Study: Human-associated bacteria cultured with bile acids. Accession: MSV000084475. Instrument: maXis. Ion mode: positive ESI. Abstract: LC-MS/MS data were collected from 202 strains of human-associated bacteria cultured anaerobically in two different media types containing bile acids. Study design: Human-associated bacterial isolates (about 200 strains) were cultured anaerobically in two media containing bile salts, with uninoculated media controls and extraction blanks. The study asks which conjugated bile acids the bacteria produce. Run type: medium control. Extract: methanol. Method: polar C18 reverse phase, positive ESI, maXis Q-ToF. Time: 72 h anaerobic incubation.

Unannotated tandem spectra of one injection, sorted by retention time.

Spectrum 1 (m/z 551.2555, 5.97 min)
437.2668 / 100
438.2685 / 20
140.0663 / 16
505.2538 / 14
161.0171 / 9
202.1080 / 9
507.2524 / 8
431.2483 / 8
434.9753 / 7
298.2227 / 7
262.9201 / 7
508.3115 / 7
230.1946 / 6
388.9109 / 6

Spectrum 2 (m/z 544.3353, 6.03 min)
184.0727 / 100
517.2480 / 27
437.2728 / 23
541.1234 / 22
104.1034 / 14
518.2402 / 13
494.0183 / 13
479.2545 / 11
544.3414 / 11
375.2917 / 11
336.1235 / 10
365.1104 / 10
386.8229 / 10
495.2217 / 10

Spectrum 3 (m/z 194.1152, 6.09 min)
135.0445 / 100
107.0490 / 39
108.0513 / 22
136.0475 / 12
176.0817 / 11
91.0013 / 10
133.0659 / 8
192.1461 / 7
99.0426 / 7
148.0860 / 6
149.0200 / 6
144.9903 / 6
190.9523 / 6
131.0005 / 6

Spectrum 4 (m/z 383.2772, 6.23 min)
383.2813 / 100
124.1215 / 10
129.0741 / 9
322.1000 / 9
291.9539 / 9
341.2080 / 8
91.9802 / 8
294.1966 / 7
324.3377 / 7
270.0760 / 6
239.1239 / 6
287.1600 / 6
174.0426 / 5

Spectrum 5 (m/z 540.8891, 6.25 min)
200.9515 / 100
226.9527 / 56
91.0554 / 48
488.7971 / 32
309.1678 / 30
417.0285 / 28
164.9282 / 27
308.9597 / 26
156.9455 / 25
161.1030 / 23
299.0531 / 21
343.9146 / 21
394.1627 / 20
200.7691 / 19

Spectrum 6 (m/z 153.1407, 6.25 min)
153.1396 / 100
96.0798 / 17
125.1087 / 10
83.0614 / 9
92.0457 / 8
98.0822 / 6
84.0709 / 6
109.8684 / 5
135.0267 / 5
110.0734 / 5

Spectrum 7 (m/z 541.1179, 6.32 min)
541.1204 / 100
200.9513 / 37
184.8887 / 17
132.9871 / 11
283.0411 / 11
184.1242 / 11
485.2534 / 10
267.0178 / 9
202.9619 / 8
302.3151 / 8
104.1051 / 8
284.9954 / 7
240.0908 / 7
174.9555 / 7

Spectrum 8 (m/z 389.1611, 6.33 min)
247.0457 / 100
306.0698 / 30
287.0507 / 29
211.0241 / 26
229.0372 / 26
305.0741 / 25
248.0487 / 19
184.8874 / 17
230.0437 / 16
323.0800 / 15
149.0232 / 15
370.3339 / 11
269.0561 / 11
290.2808 / 10

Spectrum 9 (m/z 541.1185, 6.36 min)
541.1223 / 100
200.9534 / 43
158.9665 / 12
76.9960 / 10
320.8625 / 10
151.0450 / 10
361.0205 / 9
339.2993 / 8
317.2474 / 7
185.8987 / 7
211.0215 / 7
284.2772 / 7
280.8868 / 7
417.0488 / 7

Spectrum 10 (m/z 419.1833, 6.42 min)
419.1833 / 100
321.1443 / 35
377.2497 / 15
150.0608 / 13
182.8940 / 13
374.3331 / 13
361.2187 / 12
181.9541 / 12
285.1113 / 10
217.0394 / 9
263.1073 / 9
217.0663 / 9
167.0260 / 9
184.8802 / 9

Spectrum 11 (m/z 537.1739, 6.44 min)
299.0597 / 100
200.9538 / 49
281.0531 / 39
300.0624 / 32
344.9777 / 27
147.0675 / 15
359.0277 / 14
167.0534 / 14
417.0341 / 12
128.9564 / 11
345.9682 / 11
301.0561 / 10
207.0314 / 10
262.9262 / 10

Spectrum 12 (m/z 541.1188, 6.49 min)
541.1202 / 100
200.9532 / 13
301.0592 / 6
514.0076 / 4
336.9410 / 4
150.0493 / 4
201.9573 / 4
281.0491 / 3
158.9616 / 3
123.0803 / 3
135.0089 / 3
227.0432 / 3
167.0550 / 3
344.0268 / 3

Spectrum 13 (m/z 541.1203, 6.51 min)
541.1209 / 100
200.9533 / 17
299.0656 / 7
225.0485 / 5
167.0516 / 4
336.9243 / 4
283.2643 / 4
281.0487 / 3
457.2273 / 3
189.1275 / 2
284.0450 / 2
491.8722 / 2
169.0517 / 2
257.2648 / 2

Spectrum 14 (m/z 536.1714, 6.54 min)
299.0643 / 100
149.0445 / 47
281.0479 / 36
147.0651 / 20
415.0356 / 18
282.0551 / 15
167.0558 / 14
224.8841 / 14
327.9651 / 13
344.9762 / 13
301.0568 / 13
151.0480 / 12
359.0201 / 11
223.0621 / 11

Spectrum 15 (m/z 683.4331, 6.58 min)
683.4340 / 100
90.9757 / 11
175.0431 / 8
614.3973 / 7
200.1215 / 6
360.0249 / 6
353.2097 / 6
359.0275 / 5
680.4500 / 5
121.1062 / 5
413.2256 / 5
119.0872 / 5
302.8990 / 5
202.9699 / 4

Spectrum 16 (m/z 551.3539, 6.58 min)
551.3552 / 100
184.8911 / 10
271.1570 / 8
437.2731 / 7
548.4957 / 7
123.0783 / 5
549.3637 / 5
280.2648 / 5
303.1247 / 5
548.0554 / 4
425.2149 / 4
549.2657 / 4
282.8355 / 4
403.2260 / 4

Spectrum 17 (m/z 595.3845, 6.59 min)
595.3826 / 100
184.8887 / 8
90.9773 / 8
253.8778 / 8
200.9500 / 8
158.9661 / 7
252.8727 / 6
592.3449 / 6
249.1555 / 6
96.0714 / 5
593.3519 / 5
264.8644 / 5
197.1341 / 5
128.0587 / 4

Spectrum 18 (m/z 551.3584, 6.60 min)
551.3532 / 100
437.2637 / 7
345.2383 / 6
229.0615 / 5
277.0139 / 5
286.2937 / 5
298.3487 / 4
271.1385 / 4
425.1958 / 4
507.1019 / 4
438.2909 / 4
247.9191 / 4
385.2203 / 4
300.0971 / 4

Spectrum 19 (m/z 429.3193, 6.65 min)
429.3193 / 100
90.9759 / 28
158.9628 / 21
226.9540 / 11
199.1522 / 4
245.8482 / 4
160.1233 / 4
327.1991 / 3
427.2079 / 3
311.2964 / 3
152.0301 / 3
224.8876 / 3
366.9911 / 3
369.1379 / 2

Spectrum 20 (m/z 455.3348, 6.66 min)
455.3351 / 100
184.8886 / 13
124.0464 / 4
203.0588 / 4
344.9534 / 4
186.8831 / 3
224.8828 / 3
399.1783 / 3
437.2123 / 3
453.3069 / 3
379.2748 / 3
382.3342 / 3
205.9273 / 3
218.9194 / 3

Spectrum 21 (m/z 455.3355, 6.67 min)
455.3332 / 100
184.8883 / 15
252.8779 / 7
319.2563 / 3
415.2813 / 3
320.8673 / 3
151.1500 / 3
128.9584 / 2
437.2255 / 2
225.0750 / 2
137.0980 / 2
452.9990 / 2
453.2494 / 2
363.2563 / 2

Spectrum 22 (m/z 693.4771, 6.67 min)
693.4756 / 100
226.9536 / 38
216.9276 / 23
128.9518 / 16
484.8908 / 14
324.1575 / 13
644.5287 / 13
332.8930 / 13
437.2661 / 13
462.8822 / 12
174.9517 / 11
175.0336 / 11
184.8872 / 11
330.8566 / 10

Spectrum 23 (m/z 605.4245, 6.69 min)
605.4208 / 100
200.9550 / 60
128.9510 / 17
603.4251 / 14
311.2780 / 9
374.9137 / 8
362.1570 / 7
489.1270 / 7
602.1407 / 7
119.0849 / 7
266.9627 / 7
582.8377 / 7
158.9624 / 6
90.9771 / 6

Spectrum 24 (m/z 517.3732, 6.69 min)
517.3742 / 100
147.0657 / 15
281.0550 / 9
128.9548 / 6
299.0623 / 6
262.8697 / 5
326.9771 / 5
169.0829 / 5
336.2467 / 5
435.9936 / 5
381.0280 / 5
151.1512 / 5
181.0827 / 5
177.0551 / 4

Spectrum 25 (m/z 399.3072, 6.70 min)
399.3064 / 100
253.1473 / 9
311.2941 / 7
202.9039 / 7
240.9523 / 6
191.0671 / 6
357.1023 / 5
357.1455 / 5
285.8422 / 5
229.1106 / 5
83.0854 / 4
397.2544 / 4
359.1318 / 4
185.0833 / 4

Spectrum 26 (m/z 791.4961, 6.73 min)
791.4940 / 100
158.9643 / 20
226.9529 / 15
320.8682 / 11
123.1166 / 11
128.9526 / 10
312.8228 / 10
352.7962 / 10
679.3126 / 10
503.1712 / 10
311.9411 / 10
343.2232 / 10
338.0854 / 9
80.9483 / 9

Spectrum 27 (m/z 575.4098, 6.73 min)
575.4113 / 100
346.7887 / 18
313.2870 / 13
210.0482 / 12
200.9475 / 12
438.2680 / 12
157.0482 / 10
184.9014 / 9
214.9868 / 8
347.2578 / 8
443.1565 / 8
139.1487 / 8
164.9245 / 8
433.2815 / 8

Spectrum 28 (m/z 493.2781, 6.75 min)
493.2768 / 100
90.9780 / 21
437.2307 / 16
491.3695 / 16
381.1487 / 15
182.8935 / 12
308.0827 / 12
125.0962 / 11
158.9673 / 11
253.1951 / 11
184.8914 / 11
223.0972 / 10
409.2184 / 10
80.9461 / 9

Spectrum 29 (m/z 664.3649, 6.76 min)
664.3662 / 100
346.7806 / 9
200.9525 / 8
90.9755 / 8
226.9539 / 7
252.8764 / 6
609.2977 / 6
646.3550 / 5
608.3102 / 5
347.8007 / 5
321.8565 / 5
339.1233 / 4
121.0677 / 4
483.3250 / 4

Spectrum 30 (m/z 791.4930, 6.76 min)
791.4931 / 100
456.8335 / 17
310.9208 / 12
735.4282 / 10
404.9201 / 10
636.1624 / 8
654.2962 / 6
474.7452 / 5
549.2755 / 5
664.3745 / 5
186.8901 / 5
286.8541 / 5
181.0087 / 5
605.2847 / 5

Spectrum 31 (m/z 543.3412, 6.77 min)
407.2391 / 100
543.3369 / 69
200.9516 / 46
541.1227 / 31
408.2409 / 23
540.5410 / 12
256.2630 / 12
158.9674 / 11
252.8746 / 11
311.2979 / 9
476.2927 / 7
184.8957 / 7
284.2923 / 6
409.2511 / 6

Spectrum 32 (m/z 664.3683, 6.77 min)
664.3719 / 100
226.9525 / 54
136.0632 / 38
320.8680 / 13
646.3658 / 10
482.7965 / 10
184.8891 / 9
135.0000 / 9
368.1731 / 9
252.8559 / 9
158.9610 / 8
596.3199 / 8
132.9882 / 8
597.2492 / 8

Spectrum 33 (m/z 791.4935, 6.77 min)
791.4930 / 100
174.9541 / 11
200.9595 / 9
537.1842 / 9
320.8607 / 9
657.8637 / 7
121.0281 / 7
590.2159 / 7
761.9564 / 7
226.9523 / 6
394.8781 / 6
584.8830 / 6
415.2005 / 6
495.2423 / 6

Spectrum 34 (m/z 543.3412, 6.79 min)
407.2425 / 100
543.3428 / 34
476.3013 / 27
408.2444 / 18
200.9534 / 14
541.1180 / 12
477.3000 / 9
232.1327 / 6
257.2626 / 5
266.1474 / 5
475.2861 / 4
226.8805 / 4
540.5474 / 3
294.8643 / 3

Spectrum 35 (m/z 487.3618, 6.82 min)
487.3600 / 100
158.9630 / 13
128.9546 / 11
90.9766 / 8
485.0984 / 6
255.2369 / 5
104.0099 / 5
311.2873 / 5
399.2248 / 5
344.1283 / 5
83.0565 / 4
105.0326 / 4
232.1376 / 4
235.0655 / 4

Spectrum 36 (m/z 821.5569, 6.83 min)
821.5517 / 100
174.9571 / 12
158.9644 / 10
310.9224 / 8
242.9464 / 8
413.2707 / 7
273.1783 / 7
200.9523 / 7
752.4473 / 6
467.8069 / 6
378.9061 / 6
819.5886 / 6
164.9067 / 6
297.0820 / 6

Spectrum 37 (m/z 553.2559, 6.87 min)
553.2579 / 100
550.6297 / 54
551.6373 / 22
488.2897 / 16
83.0603 / 11
158.9643 / 8
407.2380 / 7
216.9215 / 4
90.9761 / 4
161.1002 / 4
354.9811 / 4
437.2187 / 4
419.1851 / 3
551.2947 / 3

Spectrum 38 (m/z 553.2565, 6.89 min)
553.2570 / 100
550.6290 / 27
551.6341 / 16
419.1800 / 7
420.1909 / 3
119.0838 / 2
298.3641 / 2
347.7853 / 2
486.1027 / 2
437.2574 / 2
184.8946 / 2
485.1327 / 2
80.9454 / 2
479.2202 / 2

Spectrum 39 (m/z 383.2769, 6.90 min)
383.2758 / 100
368.2400 / 8
261.1416 / 7
121.0656 / 6
245.0778 / 5
184.8853 / 5
196.1717 / 5
209.1158 / 5
280.1759 / 5
309.1162 / 5
212.9734 / 3

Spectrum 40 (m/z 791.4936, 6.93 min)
791.4914 / 100
226.9510 / 6
200.9490 / 4
158.9629 / 4
735.4178 / 4
242.9390 / 3
737.4496 / 2
519.0521 / 2
691.5190 / 2
621.3605 / 2
379.9279 / 2
253.8709 / 2
391.2213 / 2
637.4022 / 2

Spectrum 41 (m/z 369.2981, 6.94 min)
369.2997 / 100
184.8903 / 36
195.1368 / 10
283.2673 / 8
126.1283 / 8
255.2099 / 7
301.0016 / 7
367.2260 / 7
266.9957 / 7
309.1259 / 6
163.0348 / 6
177.0503 / 5
351.2354 / 5

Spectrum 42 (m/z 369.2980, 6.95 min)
369.2988 / 100
184.8887 / 20
185.8895 / 8
311.1783 / 4
301.1928 / 4
266.1749 / 4
309.1608 / 3
164.9449 / 3
191.1105 / 3
134.0849 / 3
90.9752 / 3
175.0358 / 3
253.1295 / 3
367.2574 / 3

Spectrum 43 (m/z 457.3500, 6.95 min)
457.3501 / 100
184.8895 / 10
252.8744 / 8
185.8886 / 4
107.0437 / 4
272.0571 / 3
393.2104 / 3
419.2152 / 3
119.0885 / 3
130.9716 / 2
438.3000 / 2
454.4377 / 2
147.0827 / 2
383.1739 / 2

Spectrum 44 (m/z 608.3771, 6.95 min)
200.9536 / 100
608.3773 / 92
336.9260 / 24
436.2647 / 12
404.9130 / 12
407.2389 / 6
90.9778 / 6
605.4435 / 5
552.3115 / 5
605.3654 / 4
606.3339 / 4
201.9520 / 4
396.3001 / 3
562.9821 / 3

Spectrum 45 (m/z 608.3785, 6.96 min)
200.9530 / 100
608.3774 / 61
336.9257 / 18
404.9183 / 10
407.2425 / 10
226.9539 / 9
90.9764 / 5
202.9561 / 5
436.2656 / 5
364.3003 / 3
552.3143 / 3
328.3207 / 3
267.0892 / 2
534.9062 / 2

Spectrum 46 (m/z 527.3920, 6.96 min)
527.3909 / 100
158.9638 / 29
252.8824 / 19
184.8849 / 17
200.9553 / 16
226.9534 / 12
320.8674 / 11
190.9211 / 9
90.9758 / 8
457.3287 / 7
525.2759 / 6
524.4905 / 6
525.3061 / 6
525.5656 / 6

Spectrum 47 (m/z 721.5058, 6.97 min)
721.5088 / 100
200.9515 / 26
226.9527 / 22
174.9479 / 14
243.9386 / 14
242.9404 / 12
362.9294 / 12
378.9073 / 11
650.9088 / 11
537.3171 / 11
718.4384 / 10
106.9635 / 10
311.9187 / 10
543.8479 / 10

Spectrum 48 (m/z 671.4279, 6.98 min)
671.4255 / 100
226.9480 / 24
200.9542 / 24
279.1564 / 22
669.4111 / 13
615.3539 / 7
294.9470 / 6
354.8473 / 5
382.7797 / 5
653.6639 / 5
501.1446 / 5
566.9565 / 5
216.9191 / 5
607.3576 / 5

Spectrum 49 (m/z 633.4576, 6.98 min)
633.4571 / 100
226.9505 / 73
158.9660 / 23
227.9526 / 11
294.9397 / 9
362.9435 / 9
320.8602 / 6
90.9783 / 6
620.3877 / 6
631.0770 / 6
522.2579 / 5
375.1543 / 5
475.3313 / 5
430.8167 / 5

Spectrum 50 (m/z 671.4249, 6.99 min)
671.4246 / 100
360.2151 / 39
407.2419 / 28
200.9515 / 24
408.2418 / 11
361.2175 / 8
279.1592 / 8
604.3891 / 7
158.9648 / 6
128.9541 / 6
226.9493 / 5
443.2132 / 4
336.9247 / 4
264.9329 / 4

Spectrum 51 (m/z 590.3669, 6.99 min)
279.1582 / 100
590.3669 / 76
252.8757 / 42
184.8893 / 33
407.2397 / 28
320.8639 / 25
226.9519 / 12
253.8750 / 11
121.0236 / 10
266.1475 / 9
280.1624 / 9
153.0581 / 8
588.5435 / 8
120.9773 / 8

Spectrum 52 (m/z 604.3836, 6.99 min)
604.3812 / 100
200.9511 / 14
602.3711 / 10
548.3165 / 8
549.3153 / 4
90.9779 / 3
158.9627 / 3
474.2491 / 3
492.2537 / 2
352.8353 / 2
401.3008 / 1
420.2724 / 1
601.3385 / 1
251.1019 / 1

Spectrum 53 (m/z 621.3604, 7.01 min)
621.3605 / 100
540.0063 / 50
477.9879 / 19
558.0165 / 17
521.3056 / 11
415.9714 / 8
475.9969 / 8
413.9764 / 8
393.9710 / 7
455.9893 / 7
331.9505 / 6
519.2982 / 5
541.0109 / 4
311.9451 / 4

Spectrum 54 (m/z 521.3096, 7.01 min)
521.3091 / 100
465.2436 / 19
252.8793 / 9
184.8869 / 4
435.2345 / 4
519.3888 / 3
453.2687 / 3
466.2460 / 3
518.3671 / 3
268.2987 / 3
303.1730 / 2
169.0509 / 2
296.2816 / 2
299.0744 / 2

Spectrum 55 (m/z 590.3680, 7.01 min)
279.1565 / 100
590.3675 / 83
151.0720 / 42
521.3043 / 36
320.8640 / 35
252.8777 / 35
407.2430 / 26
453.2399 / 23
166.0937 / 15
523.3295 / 13
298.1395 / 13
223.0959 / 13
435.2318 / 12
253.8764 / 11

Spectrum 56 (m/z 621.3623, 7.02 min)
621.3615 / 100
540.0082 / 16
477.9897 / 9
558.0181 / 7
521.3127 / 7
519.2948 / 6
393.9698 / 5
475.9960 / 5
541.0114 / 3
413.9772 / 3
455.9864 / 3
522.3101 / 3
565.3020 / 3
331.9538 / 2

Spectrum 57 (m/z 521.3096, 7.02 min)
521.3103 / 100
465.2497 / 13
184.8895 / 6
466.2466 / 6
467.2613 / 4
393.1852 / 4
299.0604 / 4
344.9761 / 3
468.2747 / 3
207.0291 / 3
490.8195 / 2
252.8792 / 2
227.0503 / 2
420.2927 / 2

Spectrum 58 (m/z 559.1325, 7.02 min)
559.1323 / 100
226.9504 / 6
158.9679 / 6
311.2982 / 5
224.0606 / 5
373.1068 / 4
223.0668 / 4
284.8148 / 4
83.0596 / 4
375.0717 / 4
375.1590 / 3
124.0880 / 3
471.0506 / 3
294.1536 / 3

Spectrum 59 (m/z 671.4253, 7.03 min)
671.4233 / 100
407.2421 / 91
604.3820 / 90
360.2164 / 75
605.3831 / 34
361.2156 / 23
408.2430 / 12
602.3618 / 12
200.9527 / 7
606.3918 / 6
443.2046 / 6
409.2489 / 4
226.9544 / 4
362.2261 / 4
